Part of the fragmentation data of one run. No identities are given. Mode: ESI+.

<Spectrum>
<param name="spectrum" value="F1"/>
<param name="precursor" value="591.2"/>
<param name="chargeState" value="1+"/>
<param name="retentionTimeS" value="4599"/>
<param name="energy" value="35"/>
<moz>175.0 188.3 189.1 201.0 203.1 205.0 247.1 265.1 295.3 325.2 327.2 572.9</moz>
<h>6 3 9 7 15 23 100 6 10 5 48 12</h>
</Spectrum>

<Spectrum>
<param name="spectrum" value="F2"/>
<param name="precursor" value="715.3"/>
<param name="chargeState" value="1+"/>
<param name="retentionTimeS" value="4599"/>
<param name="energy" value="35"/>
<moz>291.2 323.1 348.9 380.9 389.3 399.2 460.6 461.3 495.2 515.4 519.0 523.9 543.5 575.2 612.3 641.4 674.7 680.2 683.6 689.0 697.2 698.6</moz>
<h>58 26 36 17 17 25 49 45 23 29 22 21 17 22 43 35 65 44 23 18 100 63</h>
</Spectrum>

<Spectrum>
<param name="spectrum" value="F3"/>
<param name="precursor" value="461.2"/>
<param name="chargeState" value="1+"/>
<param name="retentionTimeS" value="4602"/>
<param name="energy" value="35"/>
<moz>136.9 160.9 162.0 291.1 292.1 323.1 324.1</moz>
<h>3 9 3 14 31 41 100</h>
</Spectrum>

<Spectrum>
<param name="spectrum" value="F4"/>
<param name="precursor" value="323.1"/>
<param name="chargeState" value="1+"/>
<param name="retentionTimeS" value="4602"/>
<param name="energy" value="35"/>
<moz>132.9 136.9 160.9 199.0 259.1 263.1 291.1 292.1 295.1 308.2</moz>
<h>3 7 74 10 6 3 100 2 8 2</h>
</Spectrum>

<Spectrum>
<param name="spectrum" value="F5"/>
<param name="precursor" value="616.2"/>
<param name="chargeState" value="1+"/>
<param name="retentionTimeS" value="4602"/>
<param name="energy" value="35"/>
<moz>211.0 237.3 291.3 292.3 313.2 323.2 324.2 361.2 411.0 415.0 423.1 433.4 461.1 461.8 462.5 514.2 525.6 558.2 559.2 581.3 598.9 600.5</moz>
<h>6 5 13 17 8 75 100 5 5 12 7 6 50 86 17 7 7 17 6 6 25 8</h>
</Spectrum>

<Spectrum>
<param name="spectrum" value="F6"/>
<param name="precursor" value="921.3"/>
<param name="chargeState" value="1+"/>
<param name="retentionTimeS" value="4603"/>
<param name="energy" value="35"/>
<moz>287.1 288.1 289.1 297.2 489.5 507.3 613.3 617.1 621.4 645.3 659.3 751.3 783.3 889.2 903.3</moz>
<h>19 14 3 3 2 3 7 2 4 100 2 7 25 7 7</h>
</Spectrum>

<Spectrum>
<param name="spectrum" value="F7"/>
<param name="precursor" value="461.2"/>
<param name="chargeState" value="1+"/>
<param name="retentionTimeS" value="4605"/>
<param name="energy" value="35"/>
<moz>137.0 160.9 291.1 323.1</moz>
<h>3 9 29 100</h>
</Spectrum>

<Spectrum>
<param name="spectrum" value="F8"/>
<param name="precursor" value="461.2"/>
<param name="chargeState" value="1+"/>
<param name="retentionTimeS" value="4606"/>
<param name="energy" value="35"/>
<moz>136.9 160.9 162.0 291.1 292.1 323.2 324.2</moz>
<h>4 9 6 15 34 52 100</h>
</Spectrum>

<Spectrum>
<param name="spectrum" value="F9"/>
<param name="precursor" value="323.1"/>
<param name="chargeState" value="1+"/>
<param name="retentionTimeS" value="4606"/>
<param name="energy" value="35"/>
<moz>132.9 136.9 160.9 199.1 259.2 263.0 291.0 295.1 308.1</moz>
<h>2 7 82 13 7 4 100 8 3</h>
</Spectrum>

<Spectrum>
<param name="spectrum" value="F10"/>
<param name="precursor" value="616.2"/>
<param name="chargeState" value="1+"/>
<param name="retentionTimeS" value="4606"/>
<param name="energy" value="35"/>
<moz>267.0 281.4 291.2 292.1 323.1 324.3 347.3 401.5 431.4 459.2 460.9 461.9 465.5 555.3 557.2 558.1 559.2 567.4 581.7 598.6 599.3 602.5</moz>
<h>4 5 9 9 34 45 4 5 5 7 20 100 4 4 4 7 11 4 11 16 25 12</h>
</Spectrum>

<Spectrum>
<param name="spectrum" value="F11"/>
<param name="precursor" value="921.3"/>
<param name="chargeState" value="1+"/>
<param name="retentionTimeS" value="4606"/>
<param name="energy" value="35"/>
<moz>269.0 287.0 288.1 289.1 296.9 347.1 480.2 481.3 507.1 509.2 590.2 603.2 613.2 645.3 751.2 762.4 765.2 783.2 842.9 889.2 903.5</moz>
<h>3 23 7 2 4 5 2 4 4 2 5 2 8 100 6 3 2 38 3 3 2</h>
</Spectrum>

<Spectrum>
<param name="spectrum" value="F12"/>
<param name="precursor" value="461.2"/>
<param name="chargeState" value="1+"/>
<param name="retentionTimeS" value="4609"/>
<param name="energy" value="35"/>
<moz>136.9 161.0 291.1 323.1 429.3</moz>
<h>3 9 32 100 2</h>
</Spectrum>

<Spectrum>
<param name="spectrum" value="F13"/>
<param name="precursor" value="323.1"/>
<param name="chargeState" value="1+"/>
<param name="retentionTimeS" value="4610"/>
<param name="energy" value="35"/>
<moz>104.9 132.9 137.0 160.9 199.1 259.1 263.1 291.1 292.1 295.1 308.1</moz>
<h>3 3 7 75 12 8 4 100 3 7 2</h>
</Spectrum>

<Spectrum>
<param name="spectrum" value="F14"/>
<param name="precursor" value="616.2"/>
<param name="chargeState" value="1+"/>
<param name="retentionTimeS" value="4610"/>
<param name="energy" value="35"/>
<moz>253.0 291.2 299.4 323.4 324.2 335.5 443.5 445.5 460.8 462.0 481.4 483.3 529.6 543.1 556.0 558.3 597.0 599.0 600.3 602.1 603.0 608.1</moz>
<h>15 25 5 29 52 8 9 6 31 100 13 6 8 11 7 19 13 48 22 12 15 17</h>
</Spectrum>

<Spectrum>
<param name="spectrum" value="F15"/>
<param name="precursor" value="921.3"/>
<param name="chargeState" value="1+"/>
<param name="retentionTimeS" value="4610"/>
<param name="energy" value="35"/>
<moz>287.0 288.0 289.0 304.1 318.3 337.1 455.2 485.2 521.3 585.1 590.2 603.3 612.5 613.2 621.4 645.3 741.1 751.5 765.4 783.1 789.9 855.6</moz>
<h>18 24 9 2 2 2 2 5 6 3 2 7 3 8 4 100 3 6 4 49 5 4</h>
</Spectrum>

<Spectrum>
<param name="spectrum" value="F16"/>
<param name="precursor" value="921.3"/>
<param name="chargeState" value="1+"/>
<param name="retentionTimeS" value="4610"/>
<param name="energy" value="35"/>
<moz>286.9 288.2 307.0 309.3 348.3 475.1 483.7 484.3 521.0 589.1 591.1 591.9 614.2 645.1 646.3 660.5 752.3 753.3 783.1 784.2 789.9 890.3</moz>
<h>3 4 3 2 7 3 6 2 2 3 11 2 3 39 100 5 6 4 15 46 5 3</h>
</Spectrum>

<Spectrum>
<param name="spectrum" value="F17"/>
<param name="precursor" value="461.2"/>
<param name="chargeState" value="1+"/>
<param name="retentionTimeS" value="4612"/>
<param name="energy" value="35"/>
<moz>137.0 161.0 291.2 323.2</moz>
<h>4 7 30 100</h>
</Spectrum>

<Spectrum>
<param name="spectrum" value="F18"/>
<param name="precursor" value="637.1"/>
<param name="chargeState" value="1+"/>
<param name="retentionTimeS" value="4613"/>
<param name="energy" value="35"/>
<moz>291.1 323.0 361.0 460.9 499.0</moz>
<h>4 16 8 3 100</h>
</Spectrum>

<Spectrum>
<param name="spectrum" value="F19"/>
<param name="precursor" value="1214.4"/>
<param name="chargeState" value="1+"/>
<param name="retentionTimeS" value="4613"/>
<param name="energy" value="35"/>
<moz>671.2 683.3 697.1 1019.8 1194.9</moz>
<h>47 63 100 38 91</h>
</Spectrum>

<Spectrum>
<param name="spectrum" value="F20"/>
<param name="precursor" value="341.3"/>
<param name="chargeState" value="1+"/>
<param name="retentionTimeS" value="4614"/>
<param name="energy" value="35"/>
<moz>109.0 121.0 135.0 147.0 149.0 245.2 247.2 305.2 323.2</moz>
<h>2 3 3 2 3 2 6 3 100</h>
</Spectrum>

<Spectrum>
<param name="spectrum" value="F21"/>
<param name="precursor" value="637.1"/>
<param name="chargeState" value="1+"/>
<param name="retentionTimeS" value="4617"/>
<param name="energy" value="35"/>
<moz>291.1 323.2 361.1 499.0 618.5</moz>
<h>8 11 10 100 3</h>
</Spectrum>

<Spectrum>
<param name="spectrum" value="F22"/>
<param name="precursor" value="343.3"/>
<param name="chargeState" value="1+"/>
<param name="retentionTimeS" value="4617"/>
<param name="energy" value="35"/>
<moz>307.2 325.2</moz>
<h>4 100</h>
</Spectrum>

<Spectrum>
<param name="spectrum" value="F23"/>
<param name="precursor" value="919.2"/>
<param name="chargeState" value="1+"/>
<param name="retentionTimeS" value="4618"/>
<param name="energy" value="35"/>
<moz>287.0</moz>
<h>100</h>
</Spectrum>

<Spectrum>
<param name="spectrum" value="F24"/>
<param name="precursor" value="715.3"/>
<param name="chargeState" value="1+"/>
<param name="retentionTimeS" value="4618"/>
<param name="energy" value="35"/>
<moz>283.2 325.1 364.5 387.5 399.2 411.0 447.1 479.6 528.1 566.3 578.1 589.2 626.1 641.2 645.0 653.6 654.8 668.8 679.2 696.2 697.4 715.6</moz>
<h>86 60 52 47 100 91 38 52 47 84 50 38 35 37 45 35 39 61 81 35 72 41</h>
</Spectrum>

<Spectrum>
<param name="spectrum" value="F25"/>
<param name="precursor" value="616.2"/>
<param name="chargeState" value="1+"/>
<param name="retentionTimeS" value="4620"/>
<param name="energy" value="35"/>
<moz>286.2 291.2 323.1 323.8 380.4 409.1 411.2 444.3 460.5 461.1 482.0 523.2 525.8 554.5 557.2 558.2 569.9 579.8 585.5 597.5 598.8 599.5</moz>
<h>3 25 100 3 3 3 5 3 24 50 3 5 3 4 36 10 8 7 9 4 20 7</h>
</Spectrum>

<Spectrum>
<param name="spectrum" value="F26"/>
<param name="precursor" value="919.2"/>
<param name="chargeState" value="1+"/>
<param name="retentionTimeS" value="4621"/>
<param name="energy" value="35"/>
<moz>287.0</moz>
<h>100</h>
</Spectrum>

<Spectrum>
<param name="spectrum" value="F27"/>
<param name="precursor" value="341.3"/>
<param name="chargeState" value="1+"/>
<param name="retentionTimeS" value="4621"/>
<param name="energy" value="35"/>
<moz>307.2 325.2</moz>
<h>4 100</h>
</Spectrum>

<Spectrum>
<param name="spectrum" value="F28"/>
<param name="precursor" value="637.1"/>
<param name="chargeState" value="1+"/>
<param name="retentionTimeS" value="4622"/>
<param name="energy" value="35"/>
<moz>291.1 323.2 361.0 499.1 619.3</moz>
<h>7 21 10 100 3</h>
</Spectrum>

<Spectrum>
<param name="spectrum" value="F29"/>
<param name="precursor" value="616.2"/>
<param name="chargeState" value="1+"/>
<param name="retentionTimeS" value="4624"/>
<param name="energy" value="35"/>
<moz>291.1 295.5 323.2 353.3 366.3 381.0 423.6 436.8 440.0 441.0 460.9 482.7 518.3 541.3 548.6 557.3 558.2 581.2 592.7 597.6 598.5 599.2</moz>
<h>48 9 100 11 7 7 6 8 9 6 88 8 10 6 7 63 17 6 14 32 12 19</h>
</Spectrum>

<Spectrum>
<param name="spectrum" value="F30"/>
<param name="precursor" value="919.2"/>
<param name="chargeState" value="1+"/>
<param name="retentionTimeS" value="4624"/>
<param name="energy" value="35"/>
<moz>287.0</moz>
<h>100</h>
</Spectrum>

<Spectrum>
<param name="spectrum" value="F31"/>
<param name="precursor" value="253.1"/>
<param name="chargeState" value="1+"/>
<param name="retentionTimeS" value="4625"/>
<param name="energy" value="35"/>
<moz>109.9 129.1 146.0 151.0 151.9 164.0 172.1 176.0 188.1 190.0 194.1 205.9 208.0 218.0 226.0 235.9 237.2 239.0 253.0</moz>
<h>2 2 5 12 11 2 2 4 4 2 4 60 2 25 4 100 3 5 3</h>
</Spectrum>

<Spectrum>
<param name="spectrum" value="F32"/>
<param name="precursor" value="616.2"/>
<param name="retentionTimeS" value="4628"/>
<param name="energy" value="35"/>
<moz>260.8 283.3 290.9 310.3 323.1 410.1 454.1 460.6 478.3 487.1 507.0 535.2 543.8 553.2 557.2 558.3 563.2 581.2 583.4 586.1 597.6 598.9</moz>
<h>9 7 9 12 86 6 16 53 7 18 15 14 10 11 100 27 6 16 12 8 16 41</h>
</Spectrum>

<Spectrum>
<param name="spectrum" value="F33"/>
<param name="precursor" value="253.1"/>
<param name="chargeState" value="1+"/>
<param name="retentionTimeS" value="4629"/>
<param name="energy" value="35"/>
<moz>146.0 150.9 152.0 162.0 176.0 188.0 194.1 206.0 208.1 210.1 217.9 226.1 236.0 237.0 239.1</moz>
<h>4 8 12 2 5 5 2 58 6 2 20 6 100 4 3</h>
</Spectrum>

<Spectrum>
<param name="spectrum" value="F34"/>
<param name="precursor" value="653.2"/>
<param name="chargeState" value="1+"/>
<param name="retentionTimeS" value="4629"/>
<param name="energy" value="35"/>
<moz>193.0 259.1 291.1 321.1 323.1 330.8 353.1 409.5 475.4 492.8 515.2 525.2 578.7 617.0 618.2 619.3 634.6 635.6</moz>
<h>24 3 17 4 12 6 11 4 3 3 100 3 2 4 2 2 4 17</h>
</Spectrum>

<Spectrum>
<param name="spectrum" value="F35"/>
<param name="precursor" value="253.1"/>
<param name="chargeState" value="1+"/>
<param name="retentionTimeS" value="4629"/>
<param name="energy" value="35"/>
<moz>129.9 146.0 151.0 152.0 176.0 188.1 194.1 198.0 206.0 208.0 210.0 211.0 218.0 223.8 226.1 235.9 237.0 253.1</moz>
<h>3 5 11 8 4 5 2 2 60 3 2 2 20 3 4 100 3 3</h>
</Spectrum>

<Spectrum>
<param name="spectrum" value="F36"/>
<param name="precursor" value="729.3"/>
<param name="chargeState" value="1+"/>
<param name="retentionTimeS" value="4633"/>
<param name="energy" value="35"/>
<moz>219.0 234.0 259.2 279.2 291.0 319.1 320.3 323.2 351.2 352.1 353.0 411.0 482.4 513.0 540.9 541.5 573.0 633.3 683.2 693.0 704.9 711.5</moz>
<h>8 6 7 4 7 43 8 31 100 6 9 7 7 14 15 5 18 5 7 5 6 8</h>
</Spectrum>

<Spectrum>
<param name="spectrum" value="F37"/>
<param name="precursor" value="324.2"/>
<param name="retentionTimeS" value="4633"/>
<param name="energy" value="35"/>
<moz>212.0 268.1 306.2</moz>
<h>3 100 2</h>
</Spectrum>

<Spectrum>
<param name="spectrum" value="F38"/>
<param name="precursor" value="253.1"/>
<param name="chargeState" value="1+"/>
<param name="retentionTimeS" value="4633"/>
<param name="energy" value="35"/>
<moz>129.8 146.0 151.0 152.0 172.0 175.9 188.1 206.0 208.1 218.1 226.0 235.9 239.0 253.2</moz>
<h>3 4 8 9 2 5 4 54 3 21 5 100 3 3</h>
</Spectrum>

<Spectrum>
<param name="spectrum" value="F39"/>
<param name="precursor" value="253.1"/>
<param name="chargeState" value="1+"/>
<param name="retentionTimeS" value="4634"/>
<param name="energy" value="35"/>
<moz>146.0 150.9 151.9 162.0 163.9 176.0 188.0 205.9 208.1 217.9 226.1 235.9 237.1 239.1 253.4</moz>
<h>5 7 9 4 2 5 4 64 4 28 4 100 3 4 3</h>
</Spectrum>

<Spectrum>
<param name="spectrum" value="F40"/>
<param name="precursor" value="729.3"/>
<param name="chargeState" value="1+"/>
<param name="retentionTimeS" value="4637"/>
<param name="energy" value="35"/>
<moz>265.2 275.9 289.4 290.4 291.2 299.2 301.0 319.2 320.1 323.3 327.2 336.2 351.2 369.2 411.2 412.0 481.3 513.2 541.2 573.0 711.1 712.0</moz>
<h>3 6 3 3 6 4 5 32 7 10 6 7 100 3 4 6 5 3 3 7 26 5</h>
</Spectrum>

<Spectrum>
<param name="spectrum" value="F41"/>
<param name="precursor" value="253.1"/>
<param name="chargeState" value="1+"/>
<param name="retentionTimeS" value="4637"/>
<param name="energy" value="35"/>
<moz>109.9 130.0 146.0 150.9 152.0 162.0 176.0 180.0 188.1 190.0 194.1 206.0 208.0 210.2 212.1 218.1 224.2 226.0 236.0 237.0 239.0 253.2</moz>
<h>2 3 7 15 14 4 9 2 7 4 5 72 3 2 2 33 3 8 100 3 5 8</h>
</Spectrum>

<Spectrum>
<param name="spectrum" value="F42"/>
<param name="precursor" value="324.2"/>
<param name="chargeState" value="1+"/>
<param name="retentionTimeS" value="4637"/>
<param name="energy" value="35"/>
<moz>212.1 268.1 306.1</moz>
<h>3 100 2</h>
</Spectrum>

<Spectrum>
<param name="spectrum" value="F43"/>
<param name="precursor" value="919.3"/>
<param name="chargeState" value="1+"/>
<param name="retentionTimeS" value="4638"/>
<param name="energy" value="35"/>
<moz>287.0 288.1 449.4 787.9</moz>
<h>100 31 2 3</h>
</Spectrum>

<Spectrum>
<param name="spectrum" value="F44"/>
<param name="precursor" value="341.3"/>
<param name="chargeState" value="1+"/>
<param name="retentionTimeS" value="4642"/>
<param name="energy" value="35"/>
<moz>307.2 325.2</moz>
<h>3 100</h>
</Spectrum>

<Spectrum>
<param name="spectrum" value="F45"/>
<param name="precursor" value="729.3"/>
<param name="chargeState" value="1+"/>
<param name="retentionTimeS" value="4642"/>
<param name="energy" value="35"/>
<moz>232.1 273.1 276.2 289.2 305.2 315.0 319.1 320.1 323.2 337.1 351.2 369.2 513.2 541.2 573.1 599.2 675.2 687.2 692.5 693.5 710.4 711.2</moz>
<h>3 4 4 2 4 7 38 11 18 3 100 3 9 15 12 3 3 4 4 3 5 6</h>
</Spectrum>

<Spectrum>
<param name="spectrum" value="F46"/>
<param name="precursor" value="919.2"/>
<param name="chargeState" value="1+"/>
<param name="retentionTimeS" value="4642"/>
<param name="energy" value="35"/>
<moz>287.0 288.0 879.5</moz>
<h>100 30 2</h>
</Spectrum>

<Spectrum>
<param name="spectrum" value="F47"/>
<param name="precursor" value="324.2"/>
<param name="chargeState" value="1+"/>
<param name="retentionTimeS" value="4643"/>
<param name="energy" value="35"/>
<moz>212.1 268.1</moz>
<h>4 100</h>
</Spectrum>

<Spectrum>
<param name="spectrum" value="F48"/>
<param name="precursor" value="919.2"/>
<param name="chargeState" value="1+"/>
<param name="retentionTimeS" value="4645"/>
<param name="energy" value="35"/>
<moz>287.1</moz>
<h>100</h>
</Spectrum>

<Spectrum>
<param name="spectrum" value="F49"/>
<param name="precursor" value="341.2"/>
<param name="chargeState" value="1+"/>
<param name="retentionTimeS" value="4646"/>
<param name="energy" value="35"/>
<moz>307.3 325.3</moz>
<h>3 100</h>
</Spectrum>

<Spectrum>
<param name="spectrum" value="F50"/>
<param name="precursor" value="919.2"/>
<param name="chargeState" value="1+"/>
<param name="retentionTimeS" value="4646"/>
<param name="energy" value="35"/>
<moz>287.0 288.1 787.9</moz>
<h>100 26 2</h>
</Spectrum>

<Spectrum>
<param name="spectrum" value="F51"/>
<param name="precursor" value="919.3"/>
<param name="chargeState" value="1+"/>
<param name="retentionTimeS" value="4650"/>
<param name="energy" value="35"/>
<moz>287.1</moz>
<h>100</h>
</Spectrum>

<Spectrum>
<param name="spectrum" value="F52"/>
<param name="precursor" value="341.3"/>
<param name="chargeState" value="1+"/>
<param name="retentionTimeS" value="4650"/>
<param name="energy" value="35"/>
<moz>307.3 325.2</moz>
<h>3 100</h>
</Spectrum>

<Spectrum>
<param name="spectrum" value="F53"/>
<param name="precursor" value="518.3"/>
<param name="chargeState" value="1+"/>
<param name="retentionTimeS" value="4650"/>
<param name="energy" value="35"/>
<moz>184.1 500.4</moz>
<h>37 100</h>
</Spectrum>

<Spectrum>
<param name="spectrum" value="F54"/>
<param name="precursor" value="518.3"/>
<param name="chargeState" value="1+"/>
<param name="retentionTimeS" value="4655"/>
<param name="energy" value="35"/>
<moz>184.1 500.3</moz>
<h>34 100</h>
</Spectrum>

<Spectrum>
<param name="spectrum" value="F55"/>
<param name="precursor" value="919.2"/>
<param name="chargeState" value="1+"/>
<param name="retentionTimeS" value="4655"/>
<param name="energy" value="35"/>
<moz>287.1</moz>
<h>100</h>
</Spectrum>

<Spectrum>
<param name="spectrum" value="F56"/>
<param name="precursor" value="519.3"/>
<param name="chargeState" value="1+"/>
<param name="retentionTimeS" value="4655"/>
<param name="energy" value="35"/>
<moz>184.0 185.1 500.6 501.3</moz>
<h>31 9 10 100</h>
</Spectrum>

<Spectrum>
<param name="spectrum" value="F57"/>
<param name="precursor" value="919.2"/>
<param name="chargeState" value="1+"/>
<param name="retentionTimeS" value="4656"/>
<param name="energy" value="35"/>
<moz>287.0 288.1</moz>
<h>100 31</h>
</Spectrum>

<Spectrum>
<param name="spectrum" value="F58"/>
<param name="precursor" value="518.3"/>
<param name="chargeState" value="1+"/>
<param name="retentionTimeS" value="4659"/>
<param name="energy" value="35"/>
<moz>184.0 500.4</moz>
<h>38 100</h>
</Spectrum>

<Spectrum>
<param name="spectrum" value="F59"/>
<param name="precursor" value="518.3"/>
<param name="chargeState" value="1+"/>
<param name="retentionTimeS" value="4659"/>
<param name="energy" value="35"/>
<moz>184.0 185.1 501.2</moz>
<h>26 6 100</h>
</Spectrum>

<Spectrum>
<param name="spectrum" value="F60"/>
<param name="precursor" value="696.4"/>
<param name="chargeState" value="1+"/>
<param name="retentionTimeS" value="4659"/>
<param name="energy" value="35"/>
<moz>245.3 312.8 324.1 337.2 355.1 366.2 371.1 413.0 424.4 435.6 501.9 509.2 510.4 516.9 527.1 611.3 621.3 632.4 661.4 665.1 678.3 679.3</moz>
<h>11 14 15 40 100 12 10 13 10 10 13 23 12 30 17 10 9 15 28 26 86 38</h>
</Spectrum>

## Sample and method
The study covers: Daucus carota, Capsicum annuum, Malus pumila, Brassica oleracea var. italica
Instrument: LTQ-FT (Thermo Fisher Scientific)
This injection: tissue: root; organism: Daucus carota; isolate: KDRI2022_SE62_KP004
Project: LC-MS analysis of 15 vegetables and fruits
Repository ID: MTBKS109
